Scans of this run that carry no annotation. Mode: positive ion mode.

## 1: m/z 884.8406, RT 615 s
peaks <- data.frame(mz = c(866.830, 589.518, 587.501, 597.489, 867.739, 877.719, 599.499, 264.266, 625.518, 563.506, 585.490, 611.500, 537.488, 586.584, 561.493, 586.603, 601.510, 603.528, 849.739),
  intensity = c(100, 68, 67, 57, 56, 34, 21, 17, 16, 15, 13, 13, 13, 8, 7, 5, 5, 4, 4))

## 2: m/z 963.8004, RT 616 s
peaks <- data.frame(mz = c(878.730, 963.809, 919.659, 903.740, 877.727, 601.523, 291.232, 881.751, 946.796, 904.655, 946.716, 903.696, 599.523),
  intensity = c(100, 68, 16, 12, 8, 7, 7, 7, 6, 6, 4, 4, 4))

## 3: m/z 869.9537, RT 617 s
peaks <- data.frame(mz = c(782.569, 855.741, 184.072, 59.062),
  intensity = c(100, 65, 40, 6))

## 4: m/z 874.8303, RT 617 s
peaks <- data.frame(mz = c(577.508, 576.505, 601.509, 600.505, 857.747, 575.500, 599.502, 574.490, 579.524, 578.521, 839.736, 573.485, 603.523, 871.965),
  intensity = c(100, 96, 84, 70, 67, 49, 20, 16, 16, 15, 8, 5, 5, 4))

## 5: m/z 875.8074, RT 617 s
peaks <- data.frame(mz = c(577.507, 578.511, 601.508, 576.505, 858.749, 602.510, 600.504, 575.495, 579.527, 580.526, 574.487, 599.502, 840.744, 857.743, 872.963),
  intensity = c(100, 76, 71, 65, 59, 59, 38, 27, 14, 9, 9, 8, 7, 4, 4))

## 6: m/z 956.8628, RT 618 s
peaks <- data.frame(mz = c(956.860, 102.129, 939.768, 655.494, 291.232, 599.488, 631.546, 631.516),
  intensity = c(100, 30, 21, 2, 2, 1, 1, 1))

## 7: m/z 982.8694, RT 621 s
peaks <- data.frame(mz = c(982.877, 102.129, 965.732, 601.521, 599.502),
  intensity = c(100, 29, 20, 2, 2))

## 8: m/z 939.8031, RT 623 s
peaks <- data.frame(mz = c(939.810, 854.728, 59.063, 853.729, 618.559, 903.687, 895.660, 642.551, 904.861, 922.800, 617.545, 587.502, 631.529, 879.731, 603.543, 616.497),
  intensity = c(100, 15, 5, 3, 2, 2, 2, 1, 1, 1, 1, 1, 1, 1, 1, 1))

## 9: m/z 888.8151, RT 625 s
peaks <- data.frame(mz = c(591.526, 590.521, 601.511, 871.766, 600.507, 589.516, 870.857, 599.499, 593.542, 588.504, 615.531, 592.534, 853.754, 787.600, 603.528, 587.500, 573.489, 559.473, 870.823, 629.555, 575.505),
  intensity = c(100, 76, 67, 53, 46, 43, 23, 18, 18, 15, 13, 9, 7, 7, 6, 6, 6, 6, 5, 5, 5))

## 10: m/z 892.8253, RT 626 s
peaks <- data.frame(mz = c(892.818, 857.710, 88.113, 827.656, 845.679, 575.379, 875.709, 593.385, 59.062, 577.515, 323.094, 889.938, 591.376, 875.754, 351.122, 874.857, 576.509, 339.096, 575.500, 815.651),
  intensity = c(100, 18, 16, 15, 14, 5, 5, 3, 3, 2, 2, 2, 2, 2, 2, 1, 1, 1, 1, 1))

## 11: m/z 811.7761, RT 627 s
peaks <- data.frame(mz = c(538.489, 537.487, 552.503, 551.504, 566.523),
  intensity = c(100, 43, 41, 17, 8))

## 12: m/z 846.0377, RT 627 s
peaks <- data.frame(mz = c(548.512, 758.575, 828.755, 547.517, 828.731, 550.523, 602.511, 545.490, 537.487, 184.073, 548.540, 599.506, 600.510, 547.482, 71.087, 600.493),
  intensity = c(100, 90, 42, 40, 26, 15, 12, 12, 11, 10, 9, 8, 6, 6, 4, 4))

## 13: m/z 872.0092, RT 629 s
peaks <- data.frame(mz = c(784.592, 574.485, 573.497),
  intensity = c(100, 57, 46))

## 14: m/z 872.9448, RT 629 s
peaks <- data.frame(mz = c(575.503, 599.498, 855.758, 573.489, 577.524, 855.713, 837.708, 313.273, 551.486, 577.508, 869.933, 601.521, 585.478),
  intensity = c(100, 87, 33, 17, 11, 11, 9, 9, 7, 6, 6, 6, 5))

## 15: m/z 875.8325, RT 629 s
peaks <- data.frame(mz = c(602.522, 576.506, 578.521, 601.518, 575.503, 577.518, 858.763, 574.491, 604.536, 872.968, 840.750),
  intensity = c(100, 85, 82, 58, 55, 53, 24, 7, 6, 5, 4))

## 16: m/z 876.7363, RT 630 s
peaks <- data.frame(mz = c(603.526, 577.511, 602.522, 576.507, 578.522, 579.526, 575.501, 601.519, 859.763, 574.489),
  intensity = c(100, 100, 89, 81, 77, 73, 34, 27, 25, 5))

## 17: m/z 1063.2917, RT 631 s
peaks <- data.frame(mz = c(1063.299, 371.102, 355.067, 429.087, 445.115, 445.128, 281.049, 503.111, 341.013, 266.998, 369.339, 905.777, 905.749, 356.065),
  intensity = c(100, 66, 48, 34, 21, 16, 14, 12, 12, 11, 6, 5, 4, 3))

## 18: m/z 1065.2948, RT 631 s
peaks <- data.frame(mz = c(1065.307, 371.103, 355.068, 445.120, 429.094, 906.767, 356.071, 373.106, 341.014, 447.110, 372.100, 281.055, 429.083, 431.084, 430.089, 357.080, 446.125, 221.088, 250.984, 372.121, 297.082, 223.062, 889.768, 282.050, 360.039, 504.111, 299.072, 906.805),
  intensity = c(100, 23, 22, 13, 11, 11, 10, 9, 9, 7, 7, 7, 7, 6, 6, 5, 4, 4, 4, 3, 3, 3, 3, 3, 3, 3, 3, 2))

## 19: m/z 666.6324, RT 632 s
peaks <- data.frame(mz = c(370.355, 371.359, 369.351, 368.339),
  intensity = c(100, 69, 56, 5))

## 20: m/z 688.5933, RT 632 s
peaks <- data.frame(mz = c(369.352, 688.599, 259.254, 671.581, 367.332, 189.162),
  intensity = c(100, 37, 10, 7, 5, 4))

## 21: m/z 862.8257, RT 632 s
peaks <- data.frame(mz = c(589.519, 565.518, 575.503, 563.503, 603.534, 561.486, 577.519, 591.534, 263.237, 845.756),
  intensity = c(100, 97, 88, 59, 51, 31, 19, 6, 5, 4))

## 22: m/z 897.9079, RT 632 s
peaks <- data.frame(mz = c(565.514, 589.525, 563.496, 575.503, 603.536, 561.487, 577.515, 832.680, 862.817, 810.611, 577.533, 669.575, 589.553, 589.480, 563.716, 265.252, 88.112, 313.258),
  intensity = c(100, 78, 78, 77, 54, 38, 34, 27, 25, 20, 15, 15, 8, 8, 8, 8, 7, 6))

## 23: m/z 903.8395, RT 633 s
peaks <- data.frame(mz = c(605.540, 606.541, 604.532, 886.778, 603.529, 601.509, 602.516, 600.509, 574.490, 630.554, 608.565, 607.565, 629.543, 599.505, 573.490, 868.771, 632.570, 553.511, 631.565, 627.537, 59.062, 900.883, 628.527),
  intensity = c(100, 90, 86, 82, 68, 65, 64, 25, 22, 21, 20, 17, 17, 16, 13, 9, 7, 6, 6, 5, 5, 4, 4))

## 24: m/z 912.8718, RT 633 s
peaks <- data.frame(mz = c(894.866, 591.531, 912.884, 613.515, 625.514, 614.621, 565.516, 264.269, 895.772, 632.633, 615.536, 599.503, 639.531, 587.502, 895.809, 627.535, 615.513, 653.547, 630.614, 287.241, 339.290, 589.526, 269.224, 630.627, 611.498),
  intensity = c(100, 61, 24, 21, 21, 20, 20, 18, 18, 15, 13, 12, 12, 11, 8, 8, 8, 7, 6, 6, 6, 5, 5, 5, 5))

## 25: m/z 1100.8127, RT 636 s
peaks <- data.frame(mz = c(1100.812, 371.098, 355.069, 429.086, 445.121, 372.101, 281.051, 341.016, 503.098, 430.090, 446.117, 356.071, 266.999, 359.030, 1056.738, 577.532, 519.153, 1065.746, 282.046, 221.082, 223.061, 297.075, 342.027, 504.109),
  intensity = c(100, 26, 23, 14, 14, 7, 7, 6, 5, 5, 4, 4, 3, 3, 3, 3, 2, 2, 2, 2, 1, 1, 1, 1))

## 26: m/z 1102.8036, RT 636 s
peaks <- data.frame(mz = c(1102.807, 371.102, 355.068, 429.082, 372.098, 357.065, 356.069, 445.120, 1085.695, 925.548, 373.097, 447.121, 446.118, 281.051, 430.086, 1007.616, 1037.648, 907.517, 341.022, 358.070, 876.801, 1021.648, 282.053, 1067.680, 577.112, 1067.711, 953.625, 856.746),
  intensity = c(100, 22, 19, 11, 10, 10, 9, 9, 8, 7, 7, 7, 7, 6, 5, 5, 4, 4, 4, 3, 3, 3, 3, 3, 3, 3, 2, 2))

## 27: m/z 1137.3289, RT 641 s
peaks <- data.frame(mz = c(1137.316, 355.071, 445.120, 371.104, 429.086, 281.052, 341.018, 519.156, 445.094, 503.105, 881.775, 837.699, 266.997, 519.132, 876.785, 267.012, 603.537, 295.089, 297.081, 268.983),
  intensity = c(100, 29, 20, 19, 16, 8, 7, 4, 4, 3, 3, 3, 3, 2, 2, 2, 2, 2, 1, 1))

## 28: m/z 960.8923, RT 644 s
peaks <- data.frame(mz = c(960.887, 943.795, 88.113, 102.128, 925.782, 943.740, 691.508, 691.531, 678.568, 577.506, 439.220, 729.546, 673.491),
  intensity = c(100, 16, 13, 11, 11, 2, 1, 1, 1, 1, 1, 1, 1))

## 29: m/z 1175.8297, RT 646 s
peaks <- data.frame(mz = c(1175.827, 371.101, 355.069, 445.121, 429.082, 356.068, 341.015, 446.120, 430.093, 372.104, 629.543, 447.118, 503.117, 431.092, 297.085, 415.044, 281.044, 878.733, 373.087, 880.738, 432.089, 357.064, 631.593, 355.089, 373.103, 431.073, 343.008),
  intensity = c(100, 23, 19, 16, 11, 8, 7, 7, 7, 5, 5, 5, 4, 3, 3, 2, 2, 2, 2, 2, 1, 1, 1, 1, 1, 1, 1))

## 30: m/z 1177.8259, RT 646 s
peaks <- data.frame(mz = c(1177.823, 355.069, 373.096, 356.068, 371.106, 371.093, 357.073, 445.129, 519.156, 341.017, 358.060, 281.056, 374.105, 372.102, 430.074, 342.014, 431.078, 343.010, 446.119, 429.075, 447.130, 504.095, 283.046, 432.090, 372.121, 359.020, 356.087, 447.112),
  intensity = c(100, 18, 16, 10, 9, 7, 6, 6, 6, 5, 5, 5, 5, 5, 4, 4, 4, 4, 4, 3, 3, 2, 2, 2, 2, 2, 2, 1))

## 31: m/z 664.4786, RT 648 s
peaks <- data.frame(mz = c(369.352, 552.346, 647.554, 647.513, 496.279, 495.276),
  intensity = c(100, 16, 12, 7, 6, 6))

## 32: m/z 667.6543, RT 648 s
peaks <- data.frame(mz = c(370.356, 369.352),
  intensity = c(100, 75))

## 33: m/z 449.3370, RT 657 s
peaks <- data.frame(mz = c(449.333, 59.063, 102.129, 181.023),
  intensity = c(100, 74, 7, 7))

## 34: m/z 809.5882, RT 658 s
peaks <- data.frame(mz = c(749.575, 369.350, 809.597, 381.232, 767.593),
  intensity = c(100, 40, 25, 20, 7))

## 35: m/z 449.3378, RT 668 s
peaks <- data.frame(mz = c(449.337, 59.064),
  intensity = c(100, 86))

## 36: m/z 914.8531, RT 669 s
peaks <- data.frame(mz = c(617.586, 914.846, 897.818, 619.600, 615.568, 599.500, 645.612),
  intensity = c(100, 93, 28, 23, 20, 19, 4))

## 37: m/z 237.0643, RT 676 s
peaks <- data.frame(mz = c(98.975, 158.997, 116.968, 195.034, 159.032, 195.956, 177.004, 219.043, 177.045, 116.988, 56.966),
  intensity = c(100, 54, 38, 37, 25, 15, 15, 13, 8, 7, 4))

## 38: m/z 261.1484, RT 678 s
peaks <- data.frame(mz = c(98.976, 160.000, 99.979, 158.991, 160.044, 159.019, 140.983, 201.044, 178.003, 141.004, 159.034, 98.988, 113.068),
  intensity = c(100, 92, 44, 37, 25, 25, 23, 21, 20, 18, 16, 15, 11))

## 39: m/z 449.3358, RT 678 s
peaks <- data.frame(mz = c(59.063, 59.069, 324.716),
  intensity = c(100, 20, 5))

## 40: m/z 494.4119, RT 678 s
peaks <- data.frame(mz = c(102.128, 103.131, 88.115, 104.139),
  intensity = c(100, 50, 6, 5))

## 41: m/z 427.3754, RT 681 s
peaks <- data.frame(mz = c(344.985, 185.117, 102.130, 323.026, 392.335, 341.222, 104.990, 275.016, 121.105, 369.345, 369.375, 366.946, 88.111, 341.027),
  intensity = c(100, 47, 46, 38, 33, 31, 30, 21, 19, 16, 16, 16, 8, 8))

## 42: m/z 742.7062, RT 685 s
peaks <- data.frame(mz = c(369.352, 742.705),
  intensity = c(100, 25))

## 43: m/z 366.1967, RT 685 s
peaks <- data.frame(mz = c(279.091, 88.112, 201.045, 230.113),
  intensity = c(100, 24, 15, 4))

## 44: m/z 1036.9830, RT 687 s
peaks <- data.frame(mz = c(1036.984, 507.475, 763.717, 535.505, 551.496, 1019.937, 1019.977, 383.334, 791.746, 523.465),
  intensity = c(100, 83, 45, 28, 12, 11, 7, 5, 5, 5))

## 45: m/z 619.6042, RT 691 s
peaks <- data.frame(mz = c(619.604, 88.114, 99.117, 228.268, 89.117, 141.161, 71.084, 228.289),
  intensity = c(100, 5, 3, 2, 1, 1, 1, 1))

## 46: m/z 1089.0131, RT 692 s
peaks <- data.frame(mz = c(1089.012, 535.509, 815.749, 559.507, 575.504, 1071.995, 791.756, 603.542, 531.475, 1071.957, 533.493, 531.494, 787.718),
  intensity = c(100, 66, 38, 31, 19, 10, 7, 4, 3, 3, 3, 3, 3))

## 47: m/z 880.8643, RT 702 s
peaks <- data.frame(mz = c(607.602, 880.865, 621.614, 863.833, 593.583, 551.500, 579.571, 565.516, 537.475),
  intensity = c(100, 51, 28, 13, 13, 11, 6, 6, 4))

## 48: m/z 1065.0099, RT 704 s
peaks <- data.frame(mz = c(1065.014, 535.508, 791.747, 1047.984, 551.499),
  intensity = c(100, 95, 33, 21, 10))

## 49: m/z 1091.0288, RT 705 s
peaks <- data.frame(mz = c(1091.035, 535.507, 561.523, 817.761, 1073.996, 577.523, 791.746),
  intensity = c(100, 57, 31, 29, 14, 12, 5))

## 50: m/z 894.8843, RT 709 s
peaks <- data.frame(mz = c(621.613, 894.880, 593.584, 551.503, 877.857),
  intensity = c(100, 29, 12, 10, 9))

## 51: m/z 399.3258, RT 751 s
peaks <- data.frame(mz = c(399.324, 338.966, 256.964, 381.315, 356.977, 339.154, 299.162, 274.974, 173.097, 180.978, 88.115, 199.074, 234.897),
  intensity = c(100, 61, 21, 19, 11, 9, 7, 5, 4, 4, 3, 3, 2))

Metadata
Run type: pooled QC
Title: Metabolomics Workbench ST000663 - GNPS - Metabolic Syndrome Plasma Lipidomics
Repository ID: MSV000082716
